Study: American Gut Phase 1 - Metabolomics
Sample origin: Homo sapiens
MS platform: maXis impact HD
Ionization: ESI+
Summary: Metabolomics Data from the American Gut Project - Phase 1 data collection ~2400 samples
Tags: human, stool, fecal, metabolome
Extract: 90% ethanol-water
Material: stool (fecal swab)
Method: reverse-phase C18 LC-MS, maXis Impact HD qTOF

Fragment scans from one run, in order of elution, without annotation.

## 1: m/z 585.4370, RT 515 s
MZ  Intensity
199.134  100
227.200  617
311.295  150
558.012  204
581.887  100
582.412  221
582.906  281
583.407  123
583.912  117
585.436  1000

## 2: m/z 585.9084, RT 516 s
MZ  Intensity
85.066  81
199.170  87
221.149  81
227.196  1000
228.201  283
255.225  107
558.010  77
573.801  99
582.412  166
582.900  216

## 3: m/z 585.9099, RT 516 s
MZ  Intensity
183.173  83
227.200  1000
228.209  147
242.177  60
412.272  62
465.397  64
582.914  62
583.379  81
583.436  81
585.907  242

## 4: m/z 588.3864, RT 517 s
MZ  Intensity
115.111  144
117.091  198
133.083  86
199.165  124
227.198  775
228.207  135
585.439  97
585.907  141
586.415  156
588.383  1000

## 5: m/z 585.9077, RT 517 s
MZ  Intensity
115.071  77
199.167  68
227.199  1000
228.201  276
233.175  142
283.269  132
558.011  71
582.408  69
583.422  94
585.908  227

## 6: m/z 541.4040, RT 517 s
MZ  Intensity
87.041  107
177.071  87
227.199  369
230.225  72
265.021  78
270.963  74
282.285  110
283.268  161
371.160  72
541.409  1000

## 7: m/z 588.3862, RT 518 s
MZ  Intensity
117.089  107
175.131  112
199.170  103
227.201  548
228.206  69
585.435  63
585.910  90
586.052  67
586.408  190
588.385  1000

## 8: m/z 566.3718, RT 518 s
MZ  Intensity
227.199  1000
228.200  193
265.251  113
282.277  137
283.259  196
309.276  103
309.322  97
310.308  125
564.396  109
566.372  776

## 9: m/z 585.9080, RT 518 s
MZ  Intensity
86.060  179
175.134  313
191.792  103
227.198  1000
228.199  105
283.269  120
363.912  100
558.022  105
583.433  215
585.908  541

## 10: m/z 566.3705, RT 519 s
MZ  Intensity
85.099  94
227.201  1000
228.201  136
265.251  224
283.271  110
299.307  113
310.314  86
311.298  132
563.369  94
566.373  972

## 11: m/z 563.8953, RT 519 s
MZ  Intensity
227.198  1000
228.198  181
255.233  222
265.254  259
282.278  181
283.263  325
310.307  303
561.322  291
562.327  275
563.895  387

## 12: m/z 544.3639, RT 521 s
MZ  Intensity
117.090  180
186.122  113
213.969  116
225.751  119
227.196  1000
228.205  180
287.002  109
315.252  109
316.199  138
541.411  148

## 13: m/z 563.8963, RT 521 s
MZ  Intensity
227.202  1000
228.209  220
255.230  332
265.250  336
282.278  242
283.263  395
310.313  596
561.328  282
562.331  202
563.894  220

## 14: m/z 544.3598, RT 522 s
MZ  Intensity
87.041  120
147.112  94
199.171  169
227.200  308
228.201  312
409.264  108
487.372  92
541.366  110
541.540  286
544.358  1000

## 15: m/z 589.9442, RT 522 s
MZ  Intensity
115.109  166
117.089  432
173.152  226
175.131  174
199.168  714
200.169  120
227.200  1000
233.174  173
310.311  412
311.294  111

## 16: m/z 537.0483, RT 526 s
MZ  Intensity
117.088  200
186.105  135
215.147  105
281.290  95
282.280  1000
283.273  108
300.307  130
311.295  92
312.289  138
487.322  189

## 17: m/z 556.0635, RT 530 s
MZ  Intensity
81.028  36
117.088  48
175.133  51
186.120  83
206.143  40
233.169  65
327.191  36
551.398  51
553.408  1000
554.410  465

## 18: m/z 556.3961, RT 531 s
MZ  Intensity
117.089  40
175.130  115
207.131  34
233.175  144
234.173  52
355.063  35
553.330  36
553.408  1000
553.818  47
554.410  411

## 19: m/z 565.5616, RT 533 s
MZ  Intensity
89.056  217
115.075  173
132.103  153
228.824  161
281.284  193
282.278  787
283.271  442
310.311  1000
311.312  237
327.358  209

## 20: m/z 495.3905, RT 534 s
MZ  Intensity
85.101  81
87.041  74
98.982  1000
101.097  78
107.068  76
116.994  93
231.157  78
267.173  245
435.357  177
457.352  81

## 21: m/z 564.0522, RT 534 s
MZ  Intensity
81.028  172
281.293  109
282.279  933
299.303  324
309.326  170
310.309  1000
311.309  168
327.337  177
561.322  451
561.365  202

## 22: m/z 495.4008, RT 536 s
MZ  Intensity
98.983  1000
116.986  138
133.088  79
134.093  79
171.123  68
267.167  163
276.974  63
435.355  302
436.368  70
457.339  102

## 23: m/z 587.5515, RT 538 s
MZ  Intensity
131.090  78
174.144  84
244.938  99
377.113  96
558.017  137
584.423  104
584.465  111
585.461  116
586.046  147
587.552  1000

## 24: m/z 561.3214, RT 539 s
MZ  Intensity
124.084  204
175.130  85
281.295  73
282.277  1000
299.304  109
309.328  99
310.307  753
327.333  108
559.381  216
561.328  187

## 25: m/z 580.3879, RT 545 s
MZ  Intensity
117.086  123
227.200  138
228.145  113
255.231  111
282.276  182
371.240  101
577.401  108
577.908  157
578.413  123
580.391  1000

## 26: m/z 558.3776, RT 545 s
MZ  Intensity
87.043  882
123.090  392
124.084  1000
227.195  539
255.233  471
267.149  373
298.286  333
328.212  333
539.238  353
558.373  657

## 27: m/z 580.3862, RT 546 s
MZ  Intensity
81.030  177
85.098  125
99.076  125
117.089  343
186.123  278
233.170  137
280.259  139
283.276  122
577.418  144
580.390  1000

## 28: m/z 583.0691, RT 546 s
MZ  Intensity
108.087  110
117.083  111
175.135  143
186.120  179
311.312  70
487.824  89
580.383  1000
580.552  123
580.890  736
581.397  157

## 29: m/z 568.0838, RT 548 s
MZ  Intensity
281.291  124
282.278  1000
283.282  129
299.305  105
309.326  118
310.310  794
311.312  173
327.336  138
565.566  479
566.570  283

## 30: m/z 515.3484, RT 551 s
MZ  Intensity
176.960  88
271.169  88
277.304  76
325.680  101
431.326  79
469.319  110
499.519  72
512.505  82
513.343  132
515.349  1000

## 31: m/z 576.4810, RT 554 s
MZ  Intensity
117.089  83
171.136  119
175.131  58
227.201  1000
228.203  198
255.238  87
283.260  112
324.293  80
573.359  78
573.469  55

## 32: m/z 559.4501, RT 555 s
MZ  Intensity
124.085  257
171.134  81
199.169  172
227.199  1000
228.202  108
255.228  106
283.262  83
556.531  66
557.372  102
557.412  64

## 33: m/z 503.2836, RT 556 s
MZ  Intensity
135.082  105
157.018  136
167.066  90
457.295  108
495.825  93
500.317  152
500.508  158
501.350  142
501.380  130
503.285  1000

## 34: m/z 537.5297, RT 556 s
MZ  Intensity
98.985  94
198.911  251
217.188  151
223.992  121
256.265  135
282.277  1000
294.246  143
479.331  179
535.449  88
537.533  460

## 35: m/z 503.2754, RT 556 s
MZ  Intensity
253.197  43
263.121  73
311.286  73
371.328  54
403.086  64
457.275  99
501.295  137
501.403  43
503.280  1000

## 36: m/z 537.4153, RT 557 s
MZ  Intensity
87.042  109
98.981  97
239.142  75
250.233  73
282.280  854
283.285  94
299.308  136
371.102  121
535.323  123
537.412  1000

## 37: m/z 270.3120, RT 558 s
MZ  Intensity
85.100  112
155.146  49
270.313  1000

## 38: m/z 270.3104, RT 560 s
MZ  Intensity
123.113  89
133.097  26
145.099  32
177.162  40
183.138  29
189.109  27
193.197  45
215.179  40
225.224  66
270.313  1000

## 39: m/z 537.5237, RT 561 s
MZ  Intensity
87.041  144
223.058  118
282.277  1000
283.282  220
284.288  130
285.978  76
299.296  127
388.883  93
419.231  96
535.327  93

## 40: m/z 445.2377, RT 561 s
MZ  Intensity
164.110  99
305.205  68
342.990  62
399.233  229
400.252  58
429.231  79
439.238  75
443.314  233
445.240  1000

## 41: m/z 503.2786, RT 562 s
MZ  Intensity
133.084  69
140.075  99
147.112  72
178.114  80
341.198  75
383.198  75
457.288  112
501.332  160
501.379  101
503.280  1000

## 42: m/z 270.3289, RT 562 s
MZ  Intensity
85.099  1000
98.984  467
130.048  483
252.193  533

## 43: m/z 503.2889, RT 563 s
MZ  Intensity
145.098  54
173.083  97
343.184  92
364.005  59
385.271  67
409.106  86
483.343  62
501.335  216
501.372  170
503.285  1000

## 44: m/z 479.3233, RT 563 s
MZ  Intensity
87.042  69
98.983  1000
117.087  59
241.202  61
267.176  101
268.172  97
435.359  128
436.354  69
477.276  63
479.326  273

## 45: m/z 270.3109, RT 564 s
MZ  Intensity
85.099  69
168.169  109
229.961  100
270.314  1000

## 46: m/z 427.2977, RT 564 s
MZ  Intensity
133.097  82
137.051  91
163.112  198
173.095  82
175.133  82
177.091  97
261.077  110
425.216  88
425.289  76
427.298  1000

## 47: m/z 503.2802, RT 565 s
MZ  Intensity
95.077  67
312.308  65
397.387  93
399.232  67
457.265  77
459.276  58
500.381  77
501.317  81
501.364  100
503.281  1000

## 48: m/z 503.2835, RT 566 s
MZ  Intensity
157.086  74
198.113  74
347.220  66
438.188  69
440.200  69
457.281  85
458.272  61
500.467  82
501.335  130
503.284  1000

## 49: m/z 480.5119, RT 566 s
MZ  Intensity
87.044  110
98.068  67
98.898  65
98.982  273
100.986  101
256.260  81
258.268  61
311.287  110
477.806  105
480.517  1000

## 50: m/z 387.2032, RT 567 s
MZ  Intensity
83.048  135
97.061  172
160.118  184
184.889  123
249.077  141
341.180  166
341.216  196
343.200  147
385.253  1000
385.343  853

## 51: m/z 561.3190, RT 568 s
MZ  Intensity
117.087  75
124.084  403
125.085  93
264.269  90
281.295  132
282.279  355
310.309  310
515.325  182
559.378  1000
559.511  200

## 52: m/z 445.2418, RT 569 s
MZ  Intensity
113.135  34
244.843  39
341.184  50
397.293  34
399.226  47
400.214  31
441.140  31
443.294  174
443.329  230
445.241  1000

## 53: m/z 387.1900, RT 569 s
MZ  Intensity
79.052  260
124.085  176
137.122  214
205.193  214
213.184  283
299.265  214
327.301  191
341.193  412
385.250  1000
385.325  382

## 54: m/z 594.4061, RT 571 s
MZ  Intensity
175.131  116
310.306  190
316.290  77
327.331  77
436.358  88
448.259  85
591.421  88
592.398  171
592.821  96
594.402  1000

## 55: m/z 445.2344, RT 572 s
MZ  Intensity
98.982  75
133.081  46
146.063  75
164.150  46
249.134  68
399.236  277
401.211  61
406.984  56
443.324  297
445.241  1000

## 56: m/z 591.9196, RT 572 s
MZ  Intensity
117.089  659
195.148  439
222.150  537
310.307  939
327.335  537
423.202  463
588.533  695
589.351  976
589.393  1000
591.924  841

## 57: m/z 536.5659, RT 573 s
MZ  Intensity
101.066  144
282.278  1000
283.282  289
284.297  231
285.300  162
299.295  152
308.804  112
371.106  116
499.923  130
533.404  112

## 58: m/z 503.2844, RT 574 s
MZ  Intensity
123.010  55
175.071  62
199.089  90
311.297  66
343.179  55
458.292  62
490.845  73
500.435  57
501.357  149
503.279  1000

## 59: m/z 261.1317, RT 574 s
MZ  Intensity
259.118  51
261.130  1000

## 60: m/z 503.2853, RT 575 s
MZ  Intensity
197.107  83
198.088  62
234.056  71
251.261  64
334.960  57
457.276  192
500.371  57
501.342  62
501.378  124
503.281  1000
